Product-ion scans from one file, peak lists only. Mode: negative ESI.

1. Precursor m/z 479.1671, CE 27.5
pk 59.0125 47
pk 96.9585 48
pk 124.0397 45
pk 146.0601 64
pk 200.1077 52
pk 201.1036 41
pk 204.0663 82
pk 241.0992 74
pk 243.1136 667
pk 254.1066 58
pk 260.0804 53
pk 269.1295 186
pk 271.1086 145
pk 301.1194 999
pk 313.1194 103
pk 327.1348 456
pk 327.1712 41
pk 329.1140 282
pk 333.0099 43
pk 339.1349 42
pk 355.1289 45
pk 371.1248 53
pk 389.1356 467
pk 391.1515 39
pk 401.1365 53
pk 419.1466 108
pk 443.1387 52
pk 479.1672 632

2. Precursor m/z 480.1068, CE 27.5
pk 52.0207 44
pk 61.9870 102
pk 67.0745 42
pk 75.0072 103
pk 93.9745 58
pk 96.9588 73
pk 116.9277 81
pk 144.0440 148
pk 146.0601 999
pk 152.9945 58
pk 157.8201 55
pk 174.0555 388
pk 186.0561 76
pk 202.0503 188
pk 252.1020 126
pk 256.1000 60
pk 262.7918 64
pk 268.1002 89
pk 308.0933 921
pk 310.1073 100
pk 326.1039 163
pk 338.1017 84

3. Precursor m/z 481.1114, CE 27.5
pk 93.0332 577
pk 96.9586 42
pk 117.9365 49
pk 130.0650 38
pk 137.0232 999
pk 163.9425 34
pk 203.0819 21
pk 221.9995 25
pk 277.0066 170
pk 299.0787 23
pk 445.1353 693
pk 446.1428 26

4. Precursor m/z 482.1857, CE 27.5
pk 58.9946 72
pk 59.0124 30
pk 74.0056 143
pk 82.0284 74
pk 83.9899 39
pk 89.0054 64
pk 94.0284 30
pk 96.0442 104
pk 96.9587 33
pk 97.0105 44
pk 98.0056 53
pk 98.0233 132
pk 108.0444 36
pk 124.0392 392
pk 140.0164 858
pk 152.0344 60
pk 156.0115 185
pk 158.0275 116
pk 168.0292 71
pk 170.0452 53
pk 184.0067 378
pk 196.0244 77
pk 202.0183 111
pk 214.0350 41
pk 218.0123 57
pk 246.0077 999
pk 264.0188 214
pk 269.1133 36

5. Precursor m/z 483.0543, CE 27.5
pk 96.9585 18
pk 107.0125 26
pk 133.0283 84
pk 151.0027 86
pk 175.0396 25
pk 199.0395 20
pk 255.0303 32
pk 256.0376 250
pk 283.0246 32
pk 284.0328 693
pk 285.0405 785
pk 286.0440 24
pk 307.0222 196
pk 325.0355 19
pk 423.1270 21
pk 483.0548 999

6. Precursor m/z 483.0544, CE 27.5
pk 107.0124 30
pk 133.0282 121
pk 149.0232 20
pk 151.0026 74
pk 175.0387 34
pk 199.0396 25
pk 284.0331 127
pk 285.0406 999
pk 286.0436 35
pk 307.0224 78
pk 483.0545 520

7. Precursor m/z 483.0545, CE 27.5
pk 71.0123 43
pk 85.0280 43
pk 87.0074 97
pk 109.9996 32
pk 117.0332 45
pk 136.9871 29
pk 159.0291 101
pk 163.0024 162
pk 165.0182 27
pk 165.9897 31
pk 187.0393 41
pk 200.0467 32
pk 212.0480 25
pk 213.0554 50
pk 227.0336 28
pk 239.0352 36
pk 241.0511 24
pk 255.0301 50
pk 283.0255 128
pk 284.0327 927
pk 285.0404 617
pk 286.0438 34
pk 306.0145 74
pk 307.0226 260
pk 319.0220 31
pk 394.0306 30
pk 466.0537 34
pk 483.0546 999

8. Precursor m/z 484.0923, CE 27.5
pk 79.9559 23
pk 88.0388 44
pk 96.9587 999
pk 162.0553 23
pk 175.0629 40
pk 248.0930 44
pk 294.0827 29
pk 308.0974 26
pk 317.1632 54
pk 334.0765 23
pk 380.0829 60
pk 424.0717 210
pk 446.0581 24

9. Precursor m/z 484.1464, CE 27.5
pk 61.9869 999

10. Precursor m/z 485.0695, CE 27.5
pk 79.9559 23
pk 80.9638 29
pk 112.9359 999
pk 134.0597 20
pk 150.0004 24
pk 152.0705 47
pk 177.9961 21
pk 315.0812 39
pk 343.0760 25
pk 403.0970 85
pk 485.0696 116

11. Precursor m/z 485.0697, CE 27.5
pk 79.9558 21
pk 80.9638 25
pk 112.9359 999
pk 150.0004 24
pk 152.0707 44
pk 315.0813 41
pk 343.0757 23
pk 403.0970 101
pk 485.0694 129

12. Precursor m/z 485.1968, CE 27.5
pk 59.0124 66
pk 82.0284 21
pk 84.0440 24
pk 86.0233 125
pk 102.9843 21
pk 118.9794 23
pk 120.0112 168
pk 127.0499 25
pk 127.0865 138
pk 128.0341 999
pk 153.0657 65
pk 163.1119 29
pk 171.0766 383
pk 215.0671 50
pk 231.0445 95
pk 235.1340 58
pk 249.0551 533
pk 485.1938 33

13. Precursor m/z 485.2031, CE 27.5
pk 57.0331 348
pk 59.0124 176
pk 71.0124 39
pk 73.0281 21
pk 81.0331 22
pk 85.0279 20
pk 95.0488 60
pk 96.9586 97
pk 99.0437 361
pk 101.0230 100
pk 125.0232 221
pk 151.1118 31
pk 159.0806 21
pk 161.0448 62
pk 161.0961 310
pk 164.0834 71
pk 179.1068 999
pk 180.1106 22
pk 383.1725 24
pk 485.2020 39

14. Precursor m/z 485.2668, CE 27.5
pk 59.0124 93
pk 78.9576 381
pk 79.9560 23
pk 96.9587 150
pk 122.9747 21
pk 124.9996 114
pk 152.9949 77
pk 181.0260 156
pk 181.8067 21
pk 199.0371 81
pk 259.2426 96
pk 267.1591 21
pk 303.2330 999
pk 304.2381 20
pk 348.8337 23
pk 485.2725 402

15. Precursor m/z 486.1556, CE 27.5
pk 61.9869 999

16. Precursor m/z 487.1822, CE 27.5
pk 57.0332 450
pk 59.0124 999
pk 71.0124 300
pk 73.0280 327
pk 81.0332 26
pk 83.0123 70
pk 85.0280 63
pk 89.0230 298
pk 99.0437 791
pk 101.0230 477
pk 113.0230 191
pk 113.0597 27
pk 119.0337 121
pk 123.0436 72
pk 125.0231 477
pk 131.0342 33
pk 137.0958 41
pk 143.0338 65
pk 149.0445 73
pk 161.0445 171
pk 163.0755 70
pk 179.0553 123
pk 181.0862 187
pk 221.0659 60
pk 343.1397 94
pk 385.1510 129
pk 443.1922 62
pk 487.1809 113

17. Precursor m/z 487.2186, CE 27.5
pk 57.0332 961
pk 59.0124 817
pk 71.0124 268
pk 73.0281 385
pk 79.0541 20
pk 81.0331 37
pk 83.0124 90
pk 85.0281 40
pk 89.0230 201
pk 99.0438 999
pk 101.0230 602
pk 113.0232 188
pk 113.0594 59
pk 119.0337 106
pk 123.0439 222
pk 125.0232 414
pk 131.0338 36
pk 141.0546 54
pk 143.0339 73
pk 149.0446 66
pk 153.0542 38
pk 161.0447 129
pk 179.0560 60
pk 221.0668 23
pk 487.2180 83

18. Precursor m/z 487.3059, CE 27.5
pk 135.9467 5
pk 240.1228 5
pk 323.8467 5
pk 431.2393 6
pk 443.8944 6
pk 451.3284 17
pk 487.3061 999

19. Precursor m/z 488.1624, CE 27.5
pk 102.0547 375
pk 128.0341 292
pk 145.0607 86
pk 146.0448 999

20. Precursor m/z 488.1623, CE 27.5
pk 102.0547 379
pk 128.0341 282
pk 145.0606 34
pk 146.0447 999

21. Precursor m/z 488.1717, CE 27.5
pk 61.9869 999

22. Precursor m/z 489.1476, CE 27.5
pk 59.0124 132
pk 121.0284 32
pk 136.0158 37
pk 152.9951 27
pk 197.0605 21
pk 225.0550 63
pk 226.0637 81
pk 331.0988 24
pk 438.1478 86
pk 453.1710 999
pk 454.1749 56

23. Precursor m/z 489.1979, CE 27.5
pk 57.0332 497
pk 59.0124 999
pk 71.0124 200
pk 73.0280 63
pk 83.0121 25
pk 85.0282 66
pk 87.0073 69
pk 89.0230 192
pk 99.0074 25
pk 99.0438 721
pk 101.0230 285
pk 113.0230 103
pk 119.0335 84
pk 125.0232 304
pk 143.0336 29
pk 161.0446 98
pk 237.1130 47
pk 309.1346 35
pk 327.1452 305
pk 369.1558 138
pk 409.1851 27
pk 471.1855 28
pk 489.1995 122

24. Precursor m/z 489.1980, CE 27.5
pk 57.0332 828
pk 59.0124 890
pk 71.0124 279
pk 73.0281 342
pk 81.0331 46
pk 83.0125 119
pk 85.0281 58
pk 87.0073 36
pk 89.0230 208
pk 96.9587 53
pk 99.0438 999
pk 101.0230 586
pk 113.0230 172
pk 113.0595 33
pk 119.0335 99
pk 123.0440 158
pk 125.0232 464
pk 131.0337 34
pk 137.0958 77
pk 141.0542 32
pk 143.0333 70
pk 149.0447 32
pk 153.0547 29
pk 161.0445 108
pk 165.0914 64
pk 179.0555 42
pk 183.1019 32
pk 489.1954 127

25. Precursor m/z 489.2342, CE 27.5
pk 57.0332 999
pk 59.0124 790
pk 71.0124 229
pk 73.0281 288
pk 81.0332 31
pk 83.0124 80
pk 85.0281 47
pk 89.0230 216
pk 99.0437 988
pk 101.0230 582
pk 113.0232 132
pk 113.0596 34
pk 119.0337 79
pk 123.0438 149
pk 125.0231 404
pk 131.0337 25
pk 141.0548 41
pk 143.0339 81
pk 149.0445 66
pk 153.0543 30
pk 161.0446 154
pk 179.0550 46
pk 221.0661 38
pk 489.2340 239

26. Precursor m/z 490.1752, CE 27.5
pk 79.9558 21
pk 96.9587 999
pk 183.9923 20
pk 226.0033 42
pk 392.2073 27
pk 430.1559 39
pk 490.1763 109

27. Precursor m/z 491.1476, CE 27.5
pk 121.0282 19
pk 136.0154 34
pk 137.0231 11
pk 169.0650 11
pk 182.0731 11
pk 197.0599 19
pk 198.0677 18
pk 199.0757 11
pk 225.0549 20
pk 226.0632 108
pk 227.0708 117
pk 239.0712 9
pk 258.0528 16
pk 313.0850 12
pk 329.0803 16
pk 341.0792 40
pk 357.0749 62
pk 369.0746 97
pk 370.0821 31
pk 381.1499 9
pk 385.0708 17
pk 419.1270 9
pk 425.1399 13
pk 453.1350 11
pk 458.1149 14
pk 476.1244 398
pk 477.1292 23
pk 491.1479 999

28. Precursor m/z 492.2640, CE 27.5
pk 86.0232 21
pk 90.9845 999
pk 178.0170 331
pk 281.2305 25
pk 313.2380 100
pk 325.2206 20
pk 343.2327 87
pk 361.2428 41
pk 405.2321 136
pk 492.2647 192

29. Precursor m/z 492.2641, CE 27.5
pk 86.0233 37
pk 90.9845 999
pk 178.0171 263
pk 313.2387 53
pk 327.2539 47
pk 343.2316 117
pk 361.2420 43
pk 405.2319 106
pk 492.2642 149

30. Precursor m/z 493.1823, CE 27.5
pk 59.0124 999
pk 126.9038 848

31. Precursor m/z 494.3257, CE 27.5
pk 57.0331 25
pk 83.0124 387
pk 101.0228 20
pk 157.0496 188
pk 175.0605 41
pk 196.8060 23
pk 241.2170 999
pk 399.2756 441
pk 435.2509 24
pk 444.3347 42

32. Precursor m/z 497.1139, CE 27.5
pk 107.0493 26
pk 108.0204 22
pk 121.0283 157
pk 136.0152 67
pk 171.9831 24
pk 211.0773 30
pk 225.0553 43
pk 226.0632 173
pk 227.0720 38
pk 258.0541 42
pk 315.1034 20
pk 333.1136 112
pk 439.1552 999
pk 440.1584 54
pk 461.1374 445
pk 462.1386 21

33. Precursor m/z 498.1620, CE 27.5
pk 61.9869 999

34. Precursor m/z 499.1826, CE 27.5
pk 57.0332 320
pk 59.0124 118
pk 71.0124 75
pk 73.0282 42
pk 83.0123 29
pk 85.0281 67
pk 96.9587 85
pk 99.0074 21
pk 99.0438 99
pk 101.0230 186
pk 113.0231 31
pk 125.0232 49
pk 149.0961 22
pk 163.0752 26
pk 193.0863 301
pk 337.1295 154
pk 355.1400 999
pk 356.1427 26
pk 397.1507 358
pk 437.1825 80
pk 499.1828 83

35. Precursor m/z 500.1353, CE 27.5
pk 61.9869 999
pk 437.1371 26
pk 462.1395 25

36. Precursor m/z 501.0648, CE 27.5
pk 79.9559 25
pk 80.9638 20
pk 112.9359 999
pk 120.0443 31
pk 150.0312 33
pk 182.0213 22
pk 255.0661 23
pk 271.0607 24
pk 272.0666 24
pk 419.0924 74
pk 501.0646 117

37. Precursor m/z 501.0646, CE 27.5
pk 79.9559 28
pk 112.9359 999
pk 120.0442 27
pk 419.0923 51
pk 501.0650 95

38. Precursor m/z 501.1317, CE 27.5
pk 78.9576 999
pk 96.9682 303
pk 357.0893 506
pk 399.1005 55
pk 439.1338 20
pk 501.1316 149

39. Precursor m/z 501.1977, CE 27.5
pk 57.0332 390
pk 59.0124 999
pk 71.0124 213
pk 73.0281 56
pk 81.0332 20
pk 83.0123 30
pk 85.0280 67
pk 89.0230 176
pk 99.0437 707
pk 101.0231 278
pk 113.0230 117
pk 119.0337 62
pk 125.0231 417
pk 143.0338 36
pk 161.0443 105
pk 177.0911 29
pk 179.0547 20
pk 195.1023 42
pk 339.1454 36
pk 357.1556 225
pk 399.1662 218
pk 439.1978 25
pk 457.2081 49
pk 501.1984 122

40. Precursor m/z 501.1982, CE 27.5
pk 57.0332 409
pk 59.0124 999
pk 71.0124 163
pk 73.0280 36
pk 83.0126 24
pk 85.0281 60
pk 89.0230 151
pk 96.9587 42
pk 99.0438 809
pk 101.0230 202
pk 113.0232 66
pk 114.9318 50
pk 118.9798 23
pk 119.0337 59
pk 125.0232 436
pk 128.0340 108
pk 143.0341 48
pk 161.0445 78
pk 171.0770 26
pk 177.0912 34
pk 195.1020 20
pk 204.0298 24
pk 249.0552 48
pk 339.1452 47
pk 357.1554 190
pk 399.1655 191
pk 457.2091 68
pk 501.1966 120

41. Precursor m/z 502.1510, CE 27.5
pk 61.9869 999

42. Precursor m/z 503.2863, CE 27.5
pk 58.0044 39
pk 59.0124 628
pk 71.0124 321
pk 85.0281 55
pk 87.0072 23
pk 89.0230 400
pk 95.0123 30
pk 101.0231 202
pk 113.0232 115
pk 119.0336 178
pk 127.0750 36
pk 131.0331 26
pk 149.0442 22
pk 161.0444 20
pk 179.0550 36
pk 195.1386 50
pk 253.1439 26
pk 323.2230 999
pk 324.2268 26
pk 503.2864 475

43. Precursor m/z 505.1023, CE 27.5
pk 96.9587 999

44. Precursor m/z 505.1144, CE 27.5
pk 121.0282 999
pk 181.0650 31
pk 197.0605 36
pk 225.0563 30
pk 313.0712 47
pk 417.0980 117
pk 423.1599 47
pk 505.1131 94

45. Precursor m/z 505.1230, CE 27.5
pk 79.9559 23
pk 96.9587 999

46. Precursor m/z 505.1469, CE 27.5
pk 59.0124 89
pk 71.0124 123
pk 83.0123 23
pk 87.0073 205
pk 96.9587 31
pk 111.0076 33
pk 115.0024 471
pk 139.0023 59
pk 157.0133 123
pk 175.0239 999
pk 226.0749 27
pk 241.0981 180
pk 267.1139 97
pk 271.1093 29
pk 299.1037 25
pk 329.1142 52
pk 387.1202 49
pk 443.1467 32
pk 445.1241 46
pk 505.1458 41

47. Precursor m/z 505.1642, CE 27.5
pk 121.0281 33
pk 195.0807 31
pk 209.0604 28
pk 210.0680 36
pk 299.1078 63
pk 317.1180 27
pk 405.1499 75
pk 423.1606 999
pk 424.1642 62
pk 444.1229 24
pk 445.1417 34

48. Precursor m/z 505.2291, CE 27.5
pk 57.0332 999
pk 59.0124 706
pk 61.9868 151
pk 71.0124 240
pk 73.0280 294
pk 81.0329 45
pk 83.0125 101
pk 85.0281 68
pk 89.0230 191
pk 96.9590 36
pk 97.0642 52
pk 99.0438 947
pk 101.0230 619
pk 113.0232 136
pk 113.0593 58
pk 118.9798 114
pk 119.0339 103
pk 123.0439 249
pk 125.0231 356
pk 143.0343 97
pk 149.0445 89
pk 152.0705 36
pk 161.0445 225
pk 179.0554 77
pk 221.0668 38
pk 292.9142 38
pk 487.2191 369
pk 505.2242 349

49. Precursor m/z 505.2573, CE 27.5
pk 59.0123 42
pk 78.9576 268
pk 96.9682 24
pk 152.9948 483
pk 227.0315 49
pk 277.2173 999
pk 423.1595 44
pk 505.2578 685

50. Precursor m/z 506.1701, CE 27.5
pk 96.9587 999
pk 446.1497 71

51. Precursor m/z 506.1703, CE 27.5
pk 79.9559 22
pk 96.9587 999
pk 446.1504 28

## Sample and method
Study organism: Marchantia polymorpha
Mass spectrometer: Q Exactive
Project: Reference metabolome of Marchantia polymorpha, several tissues, redundant spectra removed
